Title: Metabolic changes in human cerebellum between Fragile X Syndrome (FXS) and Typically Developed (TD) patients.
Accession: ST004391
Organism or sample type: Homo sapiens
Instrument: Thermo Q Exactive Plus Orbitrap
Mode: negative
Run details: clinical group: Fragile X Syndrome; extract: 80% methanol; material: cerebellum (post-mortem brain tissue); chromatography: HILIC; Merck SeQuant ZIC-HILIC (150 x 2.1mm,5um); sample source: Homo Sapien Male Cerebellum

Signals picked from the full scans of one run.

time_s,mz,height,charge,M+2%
7,106.040,1.2e6,-,-
7,83.024,2.9e5,-,-
7,132.056,2.4e5,-,-
10,129.091,3.6e5,-,-
11,107.035,2.9e5,-,-
16,129.091,3.2e5,-,-
18,106.040,1.6e6,-,-
18,83.024,4.5e5,-,-
18,109.039,2.9e5,1,-
18,145.051,2.7e5,-,-
20,107.035,4.4e5,1,-
20,129.091,3.5e5,-,-
24,83.024,5.3e5,-,-
24,80.964,2.8e5,-,-
27,143.107,2.4e5,-,-
29,129.091,3.5e5,-,-
39,116.927,2.3e6,-,-
39,115.075,3.0e5,-,-
40,106.040,2.2e6,-,-
40,83.024,6.6e5,-,-
40,107.035,5.9e5,1,-
40,109.039,4.9e5,1,-
40,145.051,3.7e5,-,-
40,132.056,3.3e5,1,-
40,129.091,3.2e5,-,-
40,91.029,2.5e5,-,-
40,92.024,2.1e5,-,-
45,94.979,3.1e5,-,-
45,80.964,2.5e5,-,-
46,129.091,3.7e5,-,-
49,109.039,3.3e5,1,-
49,132.056,2.8e5,-,-
51,83.024,4.1e5,-,-
51,80.964,2.6e5,-,-
51,143.107,2.3e5,-,-
55,94.979,2.9e5,-,-
58,129.091,3.6e5,-,-
59,83.024,3.5e5,-,-
59,115.075,3.1e5,-,-
59,89.023,2.3e5,-,-
